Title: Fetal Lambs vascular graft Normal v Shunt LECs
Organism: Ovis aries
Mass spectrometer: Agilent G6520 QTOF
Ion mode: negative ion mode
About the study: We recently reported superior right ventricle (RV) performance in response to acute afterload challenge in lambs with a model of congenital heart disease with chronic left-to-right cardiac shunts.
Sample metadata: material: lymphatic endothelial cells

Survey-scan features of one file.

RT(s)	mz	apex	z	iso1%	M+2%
564	1024.261	3.4e3	-	-	-
564	969.817	1.4e3	-	-	-
564	918.328	1.4e3	-	-	-
564	1147.494	1.4e3	-	-	-
565	1057.235	4.8e3	1	102	91
565	1116.196	4.5e3	-	-	-
565	650.524	4.4e3	1	63	-
565	768.438	3.2e3	-	-	-
565	1175.149	3.0e3	1	95	71
565	996.279	2.6e3	-	-	-
565	1107.530	1.8e3	-	-	-
565	390.713	1.8e3	-	-	-
565	1048.904	1.6e3	-	-	-
566	998.277	4.6e3	-	-	-
566	1001.274	4.2e3	-	-	-
566	997.280	3.7e3	-	-	-
566	821.406	3.2e3	-	-	-
566	706.488	2.5e3	-	-	-
566	1173.154	2.5e3	-	-	-
566	1113.198	2.4e3	-	-	-
566	589.570	2.2e3	-	-	-
566	1120.184	2.2e3	-	-	-
566	1068.224	1.9e3	-	-	-
566	975.288	1.5e3	-	-	-
567	614.556	2.8e3	-	-	-
567	1087.541	2.5e3	-	-	-
567	645.532	1.9e3	-	-	-
567	1054.241	1.8e3	-	-	-
567	945.312	1.4e3	-	-	-
567	1164.825	1.4e3	-	-	-
568	940.319	4.3e3	-	-	-
568	646.531	3.4e3	-	-	-
568	621.545	3.1e3	-	-	-
568	879.365	2.4e3	-	-	-
568	590.568	2.2e3	-	-	-
568	762.447	2.1e3	-	-	-
568	1025.260	2.0e3	-	-	-
568	1126.182	1.8e3	-	-	-
568	1004.269	1.6e3	-	-	-
568	1085.544	1.5e3	-	-	-
569	1117.196	4.4e3	1	88	-
569	967.304	3.9e3	-	-	-
569	1143.183	3.4e3	-	-	-
569	916.331	3.2e3	1	42	-
569	675.510	3.0e3	-	-	-
569	857.374	1.9e3	-	-	-
569	127.872	1.7e3	-	-	-
569	1145.503	1.6e3	-	-	-
569	1036.238	1.6e3	-	-	-
569	176.825	1.5e3	-	-	-
570	1027.256	4.6e3	-	-	-
570	880.364	3.7e3	-	-	-
570	1002.270	3.4e3	-	-	-
570	763.447	3.4e3	-	-	-
570	1055.237	3.2e3	-	-	-
570	787.471	3.1e3	-	-	-
570	739.460	2.8e3	-	-	-
570	568.578	1.9e3	-	-	-
570	1106.196	1.8e3	-	-	-
570	1089.535	1.4e3	-	-	-
571	682.498	4.9e3	-	-	-
571	1090.207	4.7e3	-	-	-
571	1084.218	4.6e3	-	-	-
571	941.319	4.6e3	-	-	-
571	939.320	3.6e3	-	-	-
571	943.315	3.6e3	1	62	-
571	274.792	3.2e3	-	-	-
571	591.567	2.0e3	-	-	-
571	684.495	1.8e3	-	-	-
571	937.323	1.6e3	-	-	-
572	1034.242	2.9e3	-	-	-
572	858.372	2.8e3	-	-	-
572	708.484	2.2e3	-	-	-
572	1172.157	1.8e3	-	-	-
572	709.482	1.7e3	-	-	-
572	1033.246	1.5e3	-	-	-
573	681.501	2.2e3	-	-	-
573	1067.557	1.7e3	-	-	-
573	820.408	1.6e3	-	-	-
573	1066.896	1.5e3	-	-	-
574	1115.195	4.6e3	-	-	-
574	851.384	4.1e3	-	-	-
574	1092.203	2.5e3	1	41	-
574	886.354	2.2e3	-	-	-
574	769.437	2.2e3	-	-	-
574	1062.226	1.8e3	-	-	-
574	828.395	1.8e3	1	67	-
574	1068.888	1.7e3	-	-	-
574	1121.181	1.4e3	1	94	-
574	311.170	1.4e3	-	-	-
575	938.322	2.7e3	-	-	-
575	332.750	2.3e3	-	-	-
575	1106.868	1.9e3	-	-	-
575	1124.187	1.5e3	-	-	-
575	1112.199	1.5e3	-	-	-
577	974.289	4.6e3	-	-	-
577	802.410	2.5e3	-	-	-
577	976.286	2.1e3	-	-	-
577	1088.875	1.7e3	-	-	-
577	1124.853	1.6e3	-	-	-
